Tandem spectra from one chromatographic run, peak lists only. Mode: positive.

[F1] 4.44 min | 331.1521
331.152 [100]; 149.059 [43]; 288.943 [5]; 289.147 [5]; 307.210 [5]; 151.093 [5]; 254.914 [4]; 239.028 [4]; 293.248 [4]; 163.069 [4]; 293.201 [4]; 329.160 [4]; 157.049 [4]; 150.062 [3]; 257.182 [3]; 145.081 [3]; 240.266 [3]; 258.870 [2]; 223.168 [2]; 279.223 [2]; 315.122 [2]; 173.047 [2]

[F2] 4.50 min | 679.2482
337.105 [100]; 365.137 [69]; 338.110 [24]; 366.138 [18]

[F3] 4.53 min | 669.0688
667.067 [100]; 133.086 [63]; 667.396 [47]; 666.703 [33]; 495.254 [30]; 144.079 [28]; 177.110 [26]; 649.290 [24]; 662.405 [22]; 451.234 [21]; 355.723 [20]; 87.043 [19]; 223.120 [19]; 332.861 [19]; 353.076 [19]; 365.142 [18]; 191.769 [17]; 483.170 [17]; 378.009 [17]; 387.232 [17]; 436.204 [16]; 134.083 [16]; 188.102 [16]; 169.111 [15]; 666.067 [15]; 540.274 [15]; 662.873 [15]; 247.210 [14]

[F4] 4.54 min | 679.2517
365.137 [100]; 337.105 [60]; 366.142 [25]; 338.112 [11]; 367.145 [5]

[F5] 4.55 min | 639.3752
639.375 [100]; 637.719 [33]; 365.133 [20]; 366.141 [13]; 210.118 [11]; 297.168 [9]; 133.087 [8]; 632.362 [8]; 166.086 [7]; 89.054 [6]; 407.201 [6]; 188.102 [6]; 355.221 [6]; 636.219 [5]; 333.216 [5]; 576.635 [5]; 177.111 [5]; 85.095 [5]; 221.137 [4]; 247.215 [4]; 624.306 [4]; 367.145 [4]; 527.122 [4]; 239.145 [4]; 153.068 [4]; 598.637 [4]; 201.126 [4]; 247.197 [4]

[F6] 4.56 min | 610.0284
610.025 [100]; 608.361 [14]; 133.082 [13]; 89.058 [12]; 166.089 [8]; 289.190 [7]; 221.141 [6]; 265.140 [6]; 177.110 [6]; 451.226 [6]; 247.203 [5]; 144.076 [5]; 232.129 [5]; 85.099 [4]; 603.366 [4]; 365.143 [4]; 377.738 [4]; 602.672 [4]; 188.105 [4]; 297.177 [4]; 210.111 [4]; 551.169 [4]; 607.306 [3]; 377.246 [3]; 265.171 [3]; 600.686 [3]; 495.261 [3]; 90.062 [3]

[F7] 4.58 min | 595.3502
595.348 [100]; 301.155 [43]; 593.702 [12]; 333.218 [10]; 133.085 [9]; 177.112 [9]; 302.159 [7]; 89.057 [6]; 289.189 [6]; 588.031 [6]; 180.098 [5]; 232.125 [5]; 305.193 [5]; 588.353 [5]; 166.090 [5]; 168.106 [4]; 188.103 [4]; 407.195 [4]; 181.106 [4]; 254.148 [4]; 323.188 [4]; 221.141 [4]; 593.353 [4]; 451.239 [3]; 210.112 [3]; 331.173 [3]; 291.227 [3]; 556.152 [3]

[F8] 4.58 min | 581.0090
581.007 [100]; 578.666 [12]; 579.016 [11]; 133.084 [9]; 89.056 [7]; 85.099 [5]; 451.240 [5]; 221.136 [4]; 579.344 [4]; 254.142 [4]; 177.114 [4]; 311.203 [4]; 210.115 [4]; 247.203 [3]; 276.161 [3]; 199.121 [3]; 495.253 [2]; 539.280 [2]; 267.171 [2]; 496.263 [2]; 578.369 [2]; 314.666 [2]; 166.091 [2]; 291.228 [2]; 333.214 [2]; 549.639 [2]; 121.057 [2]; 289.193 [2]

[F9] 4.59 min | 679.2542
365.137 [100]; 337.105 [34]; 366.138 [20]; 338.108 [9]

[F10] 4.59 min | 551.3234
551.322 [100]; 133.084 [14]; 549.648 [12]; 177.110 [12]; 166.090 [9]; 144.076 [8]; 549.319 [8]; 407.203 [6]; 146.093 [6]; 333.213 [5]; 188.101 [4]; 204.106 [4]; 155.096 [4]; 311.202 [4]; 355.730 [4]; 117.086 [3]; 311.697 [3]; 232.131 [3]; 451.232 [3]; 226.119 [3]; 127.141 [3]; 121.064 [3]; 276.154 [3]; 89.055 [3]; 210.111 [3]; 526.998 [3]; 292.246 [3]

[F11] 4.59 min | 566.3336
566.333 [100]; 563.984 [11]; 564.336 [11]; 133.082 [10]; 311.202 [10]; 564.666 [10]; 144.073 [9]; 177.112 [9]; 166.087 [8]; 89.055 [8]; 451.228 [7]; 276.154 [6]; 254.143 [6]; 124.079 [6]; 355.226 [5]; 558.671 [4]; 218.128 [4]; 516.619 [4]; 333.715 [4]; 291.232 [4]; 333.219 [4]; 399.255 [4]; 85.098 [3]; 210.119 [3]; 559.009 [3]; 247.206 [3]; 555.867 [3]; 292.237 [3]

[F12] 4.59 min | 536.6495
536.647 [100]; 133.083 [9]; 534.982 [9]; 177.113 [8]; 85.097 [6]; 534.636 [5]; 144.078 [4]; 89.057 [4]; 124.078 [4]; 254.147 [3]; 188.102 [3]; 529.650 [3]; 311.205 [2]; 276.161 [2]; 127.142 [2]; 121.063 [2]; 419.219 [2]; 311.705 [2]; 166.089 [2]; 193.105 [2]; 495.252 [2]; 407.209 [2]

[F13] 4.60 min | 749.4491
749.448 [100]; 746.969 [40]; 747.470 [29]; 133.083 [6]; 177.109 [5]; 89.057 [4]; 291.230 [4]; 221.137 [4]; 199.123 [3]; 738.451 [3]; 746.430 [2]; 188.103 [2]; 265.163 [2]; 738.956 [2]; 247.207 [2]; 146.094 [2]; 255.154 [2]

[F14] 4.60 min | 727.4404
727.434 [100]; 724.958 [24]; 725.457 [12]; 133.085 [6]; 89.056 [5]; 291.231 [4]; 177.112 [3]; 716.449 [3]; 247.203 [3]; 221.137 [3]; 716.936 [3]; 188.101 [2]; 495.256 [2]; 144.079 [2]; 85.096 [2]; 365.143 [2]; 724.414 [2]; 87.040 [2]; 199.122 [2]; 248.213 [1]; 311.202 [1]; 407.203 [1]; 452.233 [1]; 451.237 [1]; 166.090 [1]; 265.165 [1]; 331.170 [1]; 127.146 [1]

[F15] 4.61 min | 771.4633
771.459 [100]; 768.982 [31]; 769.487 [28]; 133.084 [11]; 291.232 [6]; 166.087 [5]; 89.055 [4]; 221.136 [3]; 177.113 [3]; 188.102 [3]; 144.075 [2]; 243.152 [2]; 769.588 [2]; 408.209 [2]; 495.259 [2]; 760.968 [2]; 365.134 [2]; 232.129 [2]; 218.119 [2]; 757.438 [2]; 254.144 [2]; 333.217 [2]; 247.204 [2]; 727.444 [2]; 210.116 [2]; 705.921 [2]; 187.092 [2]; 175.092 [2]

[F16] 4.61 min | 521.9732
521.973 [100]; 520.300 [12]; 519.974 [8]; 166.091 [7]; 133.084 [7]; 89.055 [6]; 451.219 [3]; 221.136 [3]; 247.206 [3]; 338.880 [3]; 188.101 [3]; 127.149 [3]; 144.080 [3]; 363.174 [2]; 85.096 [2]; 168.115 [2]; 210.119 [2]; 495.256 [2]; 358.232 [2]; 501.590 [2]; 121.062 [2]; 407.188 [2]; 102.065 [2]; 341.181 [2]; 332.861 [2]; 496.249 [2]; 265.167 [2]

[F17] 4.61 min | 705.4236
705.421 [100]; 365.136 [45]; 702.942 [27]; 703.446 [19]; 366.141 [7]; 133.083 [5]; 177.110 [4]; 89.056 [3]; 694.439 [3]; 221.138 [3]; 243.150 [3]; 291.233 [2]; 702.414 [2]; 694.930 [2]; 155.097 [2]; 166.088 [2]

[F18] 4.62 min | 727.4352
727.433 [100]; 724.955 [19]; 725.456 [13]; 177.111 [7]; 133.084 [6]; 188.099 [5]; 716.437 [3]; 221.139 [3]; 291.233 [3]; 144.074 [2]; 89.056 [2]; 451.235 [2]; 717.450 [2]; 309.194 [2]; 247.205 [2]; 724.425 [2]; 175.099 [1]; 199.126 [1]; 102.064 [1]; 209.113 [1]; 85.098 [1]; 87.042 [1]; 407.214 [1]; 333.223 [1]; 335.259 [1]; 210.127 [1]; 243.152 [1]; 265.166 [1]

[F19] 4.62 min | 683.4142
683.407 [100]; 680.929 [13]; 681.432 [12]; 366.140 [11]; 365.139 [10]; 133.084 [8]; 177.113 [5]; 291.232 [5]; 89.055 [5]; 338.109 [4]; 144.075 [4]; 337.104 [4]; 672.419 [3]; 188.103 [3]; 407.205 [2]; 221.140 [2]; 199.123 [2]; 367.145 [2]; 85.097 [2]; 247.206 [2]; 254.144 [2]; 243.152 [2]; 121.059 [2]; 672.923 [2]; 451.233 [1]; 178.121 [1]; 680.389 [1]; 620.871 [1]

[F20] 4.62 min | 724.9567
724.956 [100]; 133.082 [25]; 177.109 [23]; 89.057 [22]; 716.440 [17]; 291.230 [16]; 188.103 [15]; 722.482 [14]; 451.224 [11]; 166.088 [11]; 265.165 [9]; 155.098 [8]; 221.135 [8]; 399.261 [6]; 232.133 [6]; 463.252 [6]; 684.381 [6]; 179.128 [5]; 716.940 [5]; 179.097 [5]; 529.295 [5]; 199.126 [5]; 234.144 [5]; 243.159 [5]; 117.089 [5]; 147.079 [4]; 694.955 [4]; 87.036 [4]

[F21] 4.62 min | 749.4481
749.447 [100]; 746.971 [23]; 747.476 [16]; 133.083 [5]; 177.111 [5]; 738.456 [4]; 407.203 [3]; 210.115 [3]; 495.263 [2]; 188.102 [2]; 168.106 [2]; 311.201 [2]; 428.766 [2]; 746.430 [2]; 85.097 [2]; 87.041 [2]; 127.140 [2]; 292.243 [2]; 310.198 [1]; 89.055 [1]; 147.078 [1]; 155.101 [1]; 662.335 [1]; 739.469 [1]; 247.208 [1]; 355.731 [1]; 397.242 [1]; 602.853 [1]

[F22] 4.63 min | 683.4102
683.409 [100]; 680.931 [19]; 681.437 [14]; 133.084 [6]; 365.140 [4]; 177.110 [4]; 89.056 [3]; 672.419 [3]; 366.143 [3]; 337.106 [3]; 247.205 [2]; 166.087 [2]; 188.103 [2]; 680.404 [2]; 672.923 [2]; 291.233 [2]; 124.078 [2]; 221.139 [2]; 165.086 [2]; 243.151 [2]; 407.206 [2]; 232.131 [2]; 131.068 [1]; 645.243 [1]; 144.073 [1]; 175.092 [1]; 210.109 [1]; 333.212 [1]

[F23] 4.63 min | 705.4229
705.421 [100]; 703.446 [16]; 702.940 [14]; 365.139 [4]; 89.053 [3]; 247.205 [3]; 133.084 [3]; 221.138 [3]; 291.234 [3]; 177.113 [3]; 694.422 [3]; 276.154 [2]; 87.039 [2]; 144.073 [2]; 702.420 [2]; 102.065 [2]; 85.097 [2]; 694.925 [2]; 146.089 [2]; 639.376 [2]; 407.199 [1]; 265.165 [1]; 694.743 [1]; 199.126 [1]; 166.099 [1]; 355.239 [1]; 672.415 [1]; 451.217 [1]

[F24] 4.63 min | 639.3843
639.383 [100]; 636.902 [12]; 637.408 [10]; 177.112 [6]; 210.115 [5]; 221.137 [5]; 133.083 [4]; 243.150 [4]; 291.232 [3]; 89.056 [3]; 146.090 [2]; 166.089 [2]; 188.103 [2]; 451.236 [2]; 247.206 [2]; 628.902 [1]; 265.167 [1]; 495.265 [1]; 121.062 [1]; 636.377 [1]; 628.392 [1]; 199.126 [1]; 273.223 [1]; 254.143 [1]; 355.231 [1]; 124.077 [1]; 287.182 [1]; 232.127 [1]

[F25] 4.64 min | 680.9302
365.135 [100]; 680.927 [73]; 337.106 [43]; 133.085 [18]; 291.232 [16]; 672.923 [16]; 89.056 [16]; 144.073 [14]; 366.136 [13]; 188.104 [12]; 166.090 [12]; 177.113 [12]; 338.107 [11]; 221.137 [10]; 210.114 [10]; 124.077 [10]; 672.424 [9]; 247.207 [9]; 311.204 [8]; 678.458 [8]; 165.090 [6]; 495.267 [6]; 678.947 [6]; 146.093 [5]; 650.397 [5]; 117.088 [5]; 283.178 [5]; 407.200 [5]

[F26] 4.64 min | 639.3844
639.381 [100]; 636.904 [19]; 637.404 [14]; 133.084 [5]; 636.378 [4]; 177.112 [4]; 89.055 [4]; 628.893 [3]; 221.139 [3]; 628.389 [3]; 199.124 [3]; 291.233 [2]; 166.089 [2]; 188.104 [2]; 243.150 [1]; 131.068 [1]; 254.145 [1]; 565.315 [1]; 247.202 [1]; 576.844 [1]; 338.105 [1]; 355.236 [1]; 629.390 [1]; 146.096 [1]; 127.147 [1]; 311.203 [1]; 90.058 [1]; 543.326 [1]

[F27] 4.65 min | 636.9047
636.904 [100]; 177.112 [58]; 628.392 [53]; 628.901 [36]; 166.090 [36]; 89.054 [28]; 188.101 [27]; 337.106 [25]; 133.084 [23]; 451.225 [22]; 247.206 [20]; 124.078 [20]; 289.187 [19]; 165.086 [18]; 606.878 [16]; 407.203 [16]; 338.110 [16]; 495.253 [15]; 144.077 [15]; 221.136 [15]; 291.232 [14]; 175.097 [14]; 503.557 [13]; 351.202 [13]; 209.117 [12]; 210.121 [12]; 507.282 [12]; 147.083 [11]

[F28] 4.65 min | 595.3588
595.357 [100]; 592.874 [8]; 593.380 [6]; 177.111 [5]; 302.156 [3]; 133.082 [3]; 155.097 [3]; 247.203 [3]; 89.055 [3]; 593.338 [2]; 584.361 [2]; 291.233 [2]; 301.159 [2]; 188.106 [2]; 209.117 [2]; 584.864 [2]; 243.146 [2]; 221.139 [2]; 144.076 [2]; 495.253 [2]; 592.347 [2]; 303.171 [2]; 199.124 [2]; 521.789 [1]; 210.119 [1]; 248.211 [1]; 166.088 [1]; 131.071 [1]

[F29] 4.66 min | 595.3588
595.356 [100]; 302.158 [8]; 133.082 [7]; 592.879 [6]; 301.153 [5]; 593.384 [5]; 304.176 [4]; 89.055 [3]; 177.111 [3]; 303.169 [3]; 221.136 [3]; 584.360 [3]; 247.205 [2]; 592.325 [2]; 584.869 [2]; 144.074 [2]; 291.236 [2]; 180.100 [2]; 305.175 [2]; 209.121 [2]; 532.325 [1]; 254.144 [1]; 337.108 [1]; 166.089 [1]; 467.236 [1]; 243.150 [1]; 265.161 [1]; 199.126 [1]

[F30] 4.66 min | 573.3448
573.342 [100]; 133.082 [6]; 570.867 [6]; 177.112 [4]; 571.361 [4]; 221.138 [4]; 337.105 [3]; 562.363 [3]; 199.120 [3]; 365.136 [3]; 499.279 [3]; 291.233 [2]; 247.207 [2]; 102.064 [2]; 570.333 [2]; 188.103 [2]; 209.112 [2]; 166.085 [2]; 562.840 [2]; 89.055 [1]; 155.098 [1]; 165.094 [1]; 451.226 [1]; 566.716 [1]; 127.075 [1]; 261.120 [1]; 289.185 [1]; 363.182 [1]

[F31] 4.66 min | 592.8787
301.154 [100]; 303.169 [49]; 302.159 [26]; 591.314 [13]; 466.231 [12]; 592.880 [11]; 180.097 [10]; 304.175 [8]; 584.366 [5]; 133.083 [5]; 467.241 [4]

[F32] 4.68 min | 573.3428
573.345 [100]; 570.671 [10]; 133.083 [9]; 166.087 [5]; 337.107 [5]; 291.228 [5]; 571.360 [5]; 177.115 [4]; 261.110 [4]; 562.847 [4]; 247.205 [3]; 89.058 [3]; 232.135 [3]; 511.272 [3]; 254.141 [3]; 451.224 [3]; 570.988 [3]; 365.139 [2]; 570.852 [2]; 149.091 [2]; 562.369 [2]; 570.472 [2]; 570.889 [2]; 312.183 [2]; 359.295 [2]; 248.215 [2]; 491.095 [2]; 500.303 [2]

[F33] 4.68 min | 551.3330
551.330 [100]; 548.856 [5]; 166.089 [5]; 133.083 [5]; 177.113 [4]; 549.363 [4]; 291.241 [4]; 85.093 [4]; 144.077 [3]; 540.338 [3]; 142.096 [3]; 432.221 [3]; 541.341 [3]; 547.659 [3]; 219.116 [3]; 540.828 [3]; 451.274 [3]; 477.946 [3]; 549.265 [2]; 437.197 [2]; 496.877 [2]; 549.315 [2]; 89.055 [2]; 311.705 [2]; 270.160 [2]; 102.058 [2]; 119.077 [2]; 131.067 [2]

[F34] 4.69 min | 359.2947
359.298 [100]; 163.073 [47]; 323.269 [25]; 135.114 [23]; 263.197 [23]; 195.139 [20]; 177.124 [20]; 245.227 [17]; 121.100 [17]; 147.115 [17]; 105.030 [16]; 357.271 [14]; 196.140 [13]; 167.106 [11]; 217.149 [11]; 139.112 [10]; 163.145 [10]; 112.121 [10]; 321.285 [9]; 205.201 [9]; 209.148 [9]; 81.074 [9]; 178.128 [9]; 298.174 [9]; 164.061 [8]; 175.150 [8]; 187.159 [8]; 247.167 [8]

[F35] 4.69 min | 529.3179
529.318 [100]; 89.057 [9]; 177.110 [8]; 526.975 [8]; 144.076 [4]; 518.826 [4]; 133.080 [4]; 267.176 [3]; 165.090 [3]; 199.126 [3]; 526.662 [3]; 85.092 [3]; 527.318 [3]; 518.330 [3]; 226.117 [2]; 292.241 [2]; 526.617 [2]; 239.151 [2]; 146.090 [2]; 488.159 [2]; 503.773 [2]; 151.107 [2]; 131.072 [2]; 203.127 [2]; 503.314 [2]; 151.138 [2]; 351.154 [2]; 490.237 [2]

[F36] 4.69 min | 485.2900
485.292 [100]; 133.082 [7]; 89.058 [6]; 419.174 [4]; 407.349 [4]; 85.093 [4]; 190.107 [4]; 270.142 [4]; 127.144 [4]; 232.141 [4]; 163.066 [3]; 424.776 [3]; 298.167 [3]; 482.297 [3]; 412.025 [3]; 324.056 [3]; 442.031 [3]; 105.032 [3]; 173.075 [3]; 218.114 [3]; 482.955 [3]; 290.202 [3]; 182.092 [2]; 483.278 [2]; 142.094 [2]; 382.220 [2]; 121.059 [2]; 129.052 [2]

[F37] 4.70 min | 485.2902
485.288 [100]; 482.264 [13]; 285.220 [11]; 239.195 [8]; 257.922 [8]; 419.171 [7]; 209.119 [7]; 233.069 [7]; 273.220 [7]; 259.169 [6]; 482.790 [6]; 279.086 [6]; 173.082 [6]; 431.267 [6]; 153.052 [5]; 402.165 [5]; 445.814 [5]; 311.205 [5]; 483.266 [5]; 80.050 [5]; 393.135 [5]; 424.157 [5]; 245.187 [4]; 483.335 [4]; 322.228 [4]; 430.331 [4]; 125.125 [4]; 219.172 [4]

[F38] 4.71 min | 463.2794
463.276 [100]; 337.107 [8]; 461.283 [7]; 355.004 [6]; 121.069 [6]; 188.100 [6]; 461.329 [5]; 87.038 [5]; 199.121 [5]; 243.152 [4]; 405.010 [4]; 209.096 [4]; 445.334 [4]; 177.161 [4]; 235.088 [4]; 383.268 [4]; 427.319 [4]; 367.293 [4]; 379.293 [4]; 92.055 [3]; 274.993 [3]; 352.044 [3]; 460.757 [3]; 173.999 [3]; 338.287 [3]; 402.095 [3]; 177.112 [3]; 400.713 [3]

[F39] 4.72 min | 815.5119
815.509 [100]; 173.093 [7]; 259.950 [5]; 633.140 [5]; 147.096 [4]; 589.790 [4]; 781.723 [4]; 307.154 [4]; 608.267 [4]; 637.247 [4]; 713.911 [4]; 113.129 [3]; 133.075 [3]; 145.086 [3]; 289.169 [3]; 537.325 [3]; 169.115 [3]; 603.043 [3]; 795.524 [3]; 297.193 [3]; 168.061 [3]; 648.069 [3]; 459.164 [3]; 749.035 [3]; 780.297 [3]; 520.240 [3]; 521.273 [3]; 415.177 [2]

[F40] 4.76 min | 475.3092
475.308 [100]; 473.346 [29]; 165.089 [26]; 221.136 [11]; 85.098 [9]; 183.125 [8]; 177.103 [7]; 337.104 [7]; 267.091 [7]; 472.821 [7]; 195.119 [7]; 440.330 [6]; 115.072 [5]; 167.181 [5]; 362.819 [5]; 473.494 [5]; 473.110 [5]; 365.127 [5]; 458.315 [5]; 128.150 [4]; 133.084 [4]; 188.114 [4]; 472.692 [4]; 137.096 [4]; 300.134 [4]; 415.254 [4]; 419.286 [4]; 437.205 [4]

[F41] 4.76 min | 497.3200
497.321 [100]; 165.087 [19]; 481.374 [13]; 133.081 [11]; 283.022 [10]; 333.199 [10]; 210.116 [9]; 89.053 [9]; 482.337 [8]; 457.291 [8]; 486.357 [7]; 144.098 [7]; 419.089 [7]; 135.103 [7]; 205.120 [7]; 339.895 [6]; 99.119 [6]; 305.913 [6]; 461.367 [6]; 400.266 [6]; 134.086 [6]; 167.135 [5]; 269.162 [5]; 399.263 [5]; 127.137 [5]; 490.187 [5]; 495.323 [5]; 85.097 [5]

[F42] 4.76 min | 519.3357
519.333 [100]; 517.371 [78]; 80.050 [10]; 188.105 [10]; 331.288 [7]; 139.050 [7]; 195.149 [7]; 260.161 [7]; 481.065 [6]; 499.337 [6]; 210.118 [5]; 399.953 [5]; 417.727 [5]; 443.231 [5]; 173.135 [5]; 393.913 [5]; 457.308 [5]; 508.320 [5]; 265.167 [4]; 321.275 [4]; 409.136 [4]; 276.157 [4]; 440.147 [4]; 517.449 [4]; 85.097 [4]; 237.151 [4]; 257.094 [4]; 299.100 [4]

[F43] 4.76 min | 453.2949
453.296 [100]; 80.944 [12]; 133.087 [10]; 81.027 [9]; 437.404 [9]; 177.114 [8]; 419.241 [8]; 252.067 [8]; 339.224 [8]; 355.203 [8]; 422.027 [8]; 442.804 [8]; 390.691 [7]; 407.323 [7]; 451.355 [7]; 450.784 [7]; 418.294 [6]; 83.059 [6]; 346.122 [6]; 406.188 [6]; 415.206 [6]; 271.036 [6]; 327.199 [6]; 89.050 [5]; 408.406 [5]; 207.027 [5]; 451.277 [5]; 291.217 [4]

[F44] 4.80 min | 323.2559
323.257 [100]; 223.248 [10]; 85.099 [5]; 265.245 [5]; 308.299 [5]; 81.064 [5]; 292.189 [5]; 184.072 [4]; 301.129 [4]; 167.143 [4]; 171.134 [4]; 321.172 [4]; 185.149 [4]; 298.147 [3]; 147.109 [3]; 153.127 [3]; 277.213 [3]; 247.242 [3]

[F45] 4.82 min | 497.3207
497.319 [100]; 89.055 [12]; 133.082 [4]; 331.175 [3]; 232.128 [3]; 408.177 [3]; 409.081 [3]; 486.820 [3]; 494.842 [3]; 165.074 [3]; 188.105 [2]; 441.028 [2]; 487.823 [2]; 494.306 [2]; 283.017 [2]; 301.708 [2]; 324.396 [2]; 471.270 [2]; 471.403 [2]; 488.293 [2]; 235.184 [2]; 486.300 [2]; 449.818 [2]; 107.974 [2]; 134.110 [2]; 175.094 [2]; 369.115 [2]; 435.218 [2]

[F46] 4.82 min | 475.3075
475.307 [100]; 89.052 [7]; 177.110 [5]; 473.356 [4]; 166.090 [4]; 124.076 [3]; 199.124 [3]; 473.323 [3]; 464.315 [3]; 133.072 [3]; 188.102 [3]; 99.112 [2]; 146.088 [2]; 337.094 [2]; 472.856 [2]; 353.214 [2]; 113.130 [2]; 340.314 [2]; 373.713 [2]; 374.294 [2]; 452.271 [2]; 90.976 [2]; 144.072 [2]; 175.097 [2]; 289.162 [2]; 454.348 [2]; 472.800 [2]; 85.097 [2]

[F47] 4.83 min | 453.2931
453.293 [100]; 177.120 [6]; 199.134 [4]; 166.086 [3]; 289.165 [2]; 183.214 [2]; 165.018 [2]; 89.056 [2]; 374.703 [2]; 423.053 [2]; 155.098 [2]; 167.084 [2]; 435.823 [2]; 133.064 [2]; 423.389 [2]; 351.196 [2]; 159.098 [2]; 86.101 [1]; 210.111 [1]; 243.177 [1]; 320.234 [1]; 356.273 [1]; 443.305 [1]; 451.281 [1]; 85.101 [1]; 282.873 [1]; 408.968 [1]; 223.132 [1]

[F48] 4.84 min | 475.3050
475.307 [100]; 133.084 [5]; 144.076 [4]; 177.112 [3]; 473.352 [3]; 464.316 [2]; 85.097 [2]; 142.094 [2]; 373.712 [2]; 334.195 [2]; 419.238 [2]; 89.055 [2]; 289.210 [2]; 472.831 [2]; 345.246 [2]; 124.076 [2]; 465.317 [1]; 216.066 [1]; 389.171 [1]; 401.818 [1]; 232.121 [1]; 473.272 [1]; 367.252 [1]; 373.203 [1]; 445.738 [1]; 188.102 [1]; 471.566 [1]; 472.292 [1]

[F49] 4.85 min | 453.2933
453.293 [100]; 133.083 [5]; 85.096 [3]; 351.198 [3]; 337.103 [2]; 89.055 [2]; 177.112 [2]; 450.780 [2]; 450.295 [2]; 232.125 [2]; 451.304 [2]; 243.151 [2]; 377.241 [2]; 146.090 [2]; 399.476 [2]; 155.096 [2]; 227.127 [2]; 99.114 [2]; 356.295 [2]; 398.078 [2]; 166.089 [2]; 441.957 [2]; 253.129 [1]; 188.106 [1]; 411.010 [1]; 179.116 [1]; 301.223 [1]; 366.906 [1]

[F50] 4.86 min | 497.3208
497.319 [100]; 133.081 [7]; 199.128 [3]; 494.847 [3]; 232.133 [2]; 177.109 [2]; 117.091 [2]; 221.138 [2]; 265.165 [2]; 155.009 [2]; 486.337 [2]; 487.331 [2]; 495.809 [2]; 395.214 [2]; 383.261 [2]; 81.064 [1]; 415.105 [1]; 85.097 [1]; 366.965 [1]; 222.136 [1]; 495.335 [1]; 146.091 [1]; 254.145 [1]; 89.033 [1]; 155.097 [1]; 494.301 [1]; 105.030 [1]; 188.101 [1]

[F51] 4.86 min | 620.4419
620.445 [100]; 540.005 [80]; 477.990 [26]; 558.013 [25]; 413.977 [17]; 393.969 [17]; 475.995 [16]; 351.958 [10]; 287.947 [10]; 455.983 [10]; 541.007 [9]; 290.929 [9]; 248.913 [6]; 245.939 [6]; 349.973 [5]; 331.960 [5]; 415.974 [5]; 269.938 [5]; 246.924 [5]; 291.939 [5]; 329.958 [5]; 267.945 [4]; 274.933 [4]; 244.923 [4]; 309.943 [4]; 617.420 [4]; 411.979 [4]; 618.549 [4]

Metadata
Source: Homo sapiens
Instrument: maXis
Dataset: DrugMetabolism
